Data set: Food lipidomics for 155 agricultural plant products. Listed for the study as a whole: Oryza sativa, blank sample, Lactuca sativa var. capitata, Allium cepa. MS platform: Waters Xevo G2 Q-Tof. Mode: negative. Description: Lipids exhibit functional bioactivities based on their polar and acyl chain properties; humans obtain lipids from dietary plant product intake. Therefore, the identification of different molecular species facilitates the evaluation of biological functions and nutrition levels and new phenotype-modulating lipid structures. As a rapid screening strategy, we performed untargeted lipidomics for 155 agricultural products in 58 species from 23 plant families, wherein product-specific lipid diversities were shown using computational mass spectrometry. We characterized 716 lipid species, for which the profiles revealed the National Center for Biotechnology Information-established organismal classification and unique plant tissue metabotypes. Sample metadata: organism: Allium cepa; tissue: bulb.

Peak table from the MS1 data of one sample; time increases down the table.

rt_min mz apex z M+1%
7.66 199.804 5.7e2 - -
7.67 767.416 2.1e2 - -
7.67 102.933 1.9e2 - -
7.67 1118.882 6.0e2 - -
7.67 670.454 3.6e2 - -
7.68 697.485 3.2e2 - -
7.68 691.429 5.2e2 - -
7.68 672.461 3.8e2 - -
7.69 1175.855 1.9e2 - -
7.70 187.938 2.5e2 - -
7.70 216.913 2.4e2 - -
7.70 1104.869 3.9e2 - -
7.70 1214.855 2.5e2 - -
7.70 136.050 2.4e2 - -
7.70 162.837 2.1e2 - -
7.71 201.954 2.1e2 - -
7.71 120.054 2.0e2 - -
7.71 697.467 3.4e2 - -
7.71 199.811 2.3e2 - -
7.71 160.840 1.8e2 - -
7.71 144.880 4.4e2 - -
7.71 130.038 1.9e2 - -
7.72 320.721 3.8e2 - -
7.72 485.286 2.7e2 - -
7.72 1119.903 1.7e2 - -
7.72 1091.866 2.8e2 - -
7.72 692.444 2.5e2 - -
7.72 843.582 1.9e2 - -
7.72 856.606 1.9e2 - -
7.73 691.432 3.8e2 - -
7.73 322.719 3.5e2 - -
7.73 124.049 4.2e2 - -
7.73 255.823 3.0e2 - -
7.73 1105.892 3.7e2 1 42
7.74 123.056 3.0e2 - -
7.74 162.840 2.4e2 - -
7.74 485.282 2.0e2 - -
7.75 199.806 2.5e2 - -
7.75 1449.944 4.1e2 - -
7.75 101.934 3.1e2 - -
7.75 286.754 2.6e2 - -
7.76 219.845 6.3e2 - -
7.76 1094.907 4.8e2 - -
7.76 693.446 4.0e2 - -
7.76 112.996 3.7e2 - -
7.76 221.842 3.8e2 - -
7.76 122.034 2.8e2 - -
7.76 261.894 2.1e2 - -
7.76 870.619 2.9e2 - -
7.76 127.048 2.2e2 - -
7.76 130.039 2.2e2 - -
7.76 257.818 1.7e2 - -
7.77 670.455 5.6e2 - -
7.77 320.715 3.5e2 - -
7.77 672.455 2.7e2 - -
7.77 1190.860 2.4e2 - -
7.78 1116.880 3.2e2 - -
7.78 871.604 2.6e2 - -
7.78 561.563 5.7e2 - -
7.78 1090.862 3.7e2 - -
7.78 562.559 2.1e2 - -
7.78 187.944 2.8e2 - -
7.79 324.717 3.1e2 - -
7.80 142.881 4.7e2 - -
7.80 195.810 6.0e2 - -
7.80 1104.903 5.9e2 - -
7.80 322.715 4.5e2 - -
7.80 123.058 3.5e2 - -
7.80 673.470 2.2e2 - -
7.80 863.686 2.0e2 - -
7.81 199.802 4.6e2 - -
7.81 124.049 2.7e2 - -
7.81 199.814 1.8e2 - -
7.81 693.458 3.0e2 - -
7.81 255.824 2.2e2 - -
7.82 136.050 1.9e2 - -
7.82 695.467 3.5e2 - -
7.83 696.472 2.8e2 - -
7.83 1090.880 2.2e2 - -
7.83 137.036 2.1e2 - -
7.84 102.931 2.4e2 - -
7.84 255.820 2.2e2 - -
7.84 101.930 2.2e2 - -
7.84 749.613 5.6e2 - -
7.84 871.629 3.0e2 - -
7.84 144.919 2.2e2 - -
7.85 320.717 4.8e2 - -
7.85 142.885 2.2e2 - -
7.86 124.051 5.5e2 - -
7.86 144.877 4.7e2 - -
7.86 692.421 4.5e2 - -
7.86 134.037 1.9e2 - -
7.86 670.450 4.2e2 - -
7.86 324.713 2.0e2 - -
7.86 221.840 4.5e2 - -
7.86 106.039 2.9e2 - -
7.87 199.805 5.9e2 - -
7.87 107.021 3.1e2 - -
7.88 749.627 4.7e2 - -
7.88 157.930 2.4e2 - -
